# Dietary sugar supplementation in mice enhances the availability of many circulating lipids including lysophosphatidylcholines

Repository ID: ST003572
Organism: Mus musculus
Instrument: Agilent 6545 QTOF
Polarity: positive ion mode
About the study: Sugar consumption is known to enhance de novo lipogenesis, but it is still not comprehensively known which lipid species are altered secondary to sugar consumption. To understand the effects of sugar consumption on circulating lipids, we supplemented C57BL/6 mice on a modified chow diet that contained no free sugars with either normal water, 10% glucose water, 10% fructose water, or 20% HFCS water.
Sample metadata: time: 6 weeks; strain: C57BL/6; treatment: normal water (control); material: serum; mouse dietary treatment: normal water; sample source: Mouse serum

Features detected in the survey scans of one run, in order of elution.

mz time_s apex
201.1 80 5.1e2
187.1 80 4.5e2
282.1 80 3.5e2
196.1 81 1.7e3
185.1 81 1.5e3
283.2 81 1.5e3
229.2 81 1.3e3
155.1 81 1.3e3
169.1 81 1.2e3
302.2 81 1.2e3
305.1 81 1.1e3
179.1 81 1.1e3
213.1 81 8.9e2
157.1 81 7.5e2
360.2 81 7.3e2
393.2 81 7.0e2
181.1 81 6.6e2
290.2 81 6.6e2
227.1 81 6.4e2
175.1 81 5.9e2
452.2 81 5.5e2
251.1 81 5.3e2
197.1 81 5.2e2
226.2 81 5.1e2
222.1 81 4.7e2
710.4 81 4.7e2
236.1 81 4.5e2
267.1 81 4.5e2
200.1 81 4.4e2
496.3 81 3.5e2
228.2 81 3.1e2
533.3 81 2.8e2
272.2 81 2.3e2
183.1 81 1.2e3
578.3 81 1.1e3
599.4 81 9.5e2
181.1 81 9.4e2
193.2 81 9.3e2
150.1 81 8.9e2
622.4 81 8.7e2
194.1 81 8.0e2
193.1 81 7.2e2
200.1 81 7.2e2
215.1 81 7.1e2
201.2 81 6.3e2
666.4 81 6.1e2
216.2 81 5.8e2
187.1 81 5.8e2
209.1 81 5.4e2
198.2 81 5.0e2
309.2 81 4.9e2
235.2 81 4.9e2
238.2 81 4.8e2
754.4 81 4.5e2
240.2 81 4.4e2
265.0 81 4.0e2
228.1 81 3.8e2
253.2 81 3.6e2
267.2 81 3.5e2
445.3 81 3.4e2
223.1 81 3.2e2
235.1 81 3.0e2
270.1 81 2.9e2
407.2 82 1.6e3
164.1 82 1.6e3
152.1 82 1.5e3
490.3 82 1.4e3
171.1 82 1.4e3
165.1 82 1.3e3
534.3 82 1.2e3
446.3 82 1.2e3
150.1 82 1.2e3
153.1 82 1.2e3
696.4 82 1.1e3
358.2 82 1.0e3
402.2 82 1.0e3
433.3 82 1.0e3
199.1 82 9.7e2
170.1 82 9.4e2
199.1 82 9.0e2
241.2 82 8.1e2
150.1 82 8.0e2
201.1 82 7.7e2
170.1 82 7.3e2
208.1 82 7.0e2
246.2 82 6.5e2
212.1 82 6.1e2
157.1 82 6.1e2
219.1 82 5.8e2
220.1 82 5.7e2
184.2 82 5.6e2
159.1 82 5.4e2
179.1 82 5.4e2
172.1 82 5.1e2
594.4 82 5.1e2
186.1 82 4.9e2
254.1 82 4.9e2
236.2 82 4.8e2
187.1 82 4.5e2
295.2 82 4.5e2
178.1 82 4.5e2
190.1 82 4.3e2
304.1 82 3.9e2
804.5 82 3.9e2
314.2 82 3.8e2
216.2 82 3.4e2
421.2 82 2.8e2
269.2 82 2.6e2
652.4 82 1.7e3
451.2 82 1.5e3
232.2 82 1.4e3
155.2 82 1.3e3
495.2 82 1.1e3
415.3 82 1.0e3
197.2 82 9.0e2
210.2 82 7.6e2
221.1 82 6.6e2
178.1 82 6.5e2
503.3 82 5.7e2
190.1 82 5.4e2
185.1 82 5.4e2
254.2 82 5.3e2
238.2 82 5.3e2
193.1 82 5.2e2
200.1 82 5.1e2
207.1 82 5.1e2
252.2 82 4.7e2
638.4 82 4.6e2
173.1 82 4.1e2
243.1 82 4.0e2
256.2 82 4.0e2
265.2 82 3.8e2
784.5 82 3.8e2
244.1 82 3.6e2
474.3 82 3.6e2
547.3 82 3.4e2
460.3 82 3.3e2
268.2 82 3.1e2
266.2 82 3.1e2
263.2 82 2.6e2
166.1 83 1.8e3
184.1 83 1.7e3
297.1 83 1.6e3
183.1 83 1.2e3
341.1 83 1.2e3
180.1 83 9.8e2
181.2 83 9.5e2
539.3 83 8.7e2
151.1 83 8.1e2
253.1 83 6.7e2
194.2 83 6.6e2
213.1 83 6.0e2
197.1 83 5.3e2
170.0 83 5.2e2
186.1 83 4.0e2
207.2 83 3.8e2
478.3 83 3.6e2
370.7 83 3.1e2
191.0 83 1.7e3
214.1 83 1.6e3
226.1 83 1.5e3
253.1 83 1.5e3
167.2 83 1.3e3
195.2 83 1.2e3
426.2 83 1.2e3
385.1 83 1.1e3
242.1 83 1.0e3
297.2 83 8.7e2
167.1 83 8.0e2
429.2 83 7.6e2
467.2 83 7.4e2
550.3 83 6.5e2
740.5 83 6.2e2
348.1 83 4.3e2
697.4 83 4.0e2
248.2 83 3.7e2
171.1 83 3.4e2
176.0 84 1.2e3
459.3 84 1.0e3
362.2 84 7.0e2
583.3 84 6.6e2
653.4 84 5.9e2
168.1 84 5.1e2
406.2 84 5.1e2
364.2 84 5.0e2
627.3 84 4.5e2
384.2 84 4.4e2
473.2 84 4.3e2
224.2 84 4.3e2
215.1 84 4.3e2
745.4 84 4.3e2
671.3 84 4.1e2
191.1 84 3.6e2
264.2 84 3.1e2
613.3 84 1.6e3
174.1 84 1.1e3
247.1 84 1.1e3
150.1 84 7.6e2
506.3 84 7.2e2
462.3 84 6.9e2
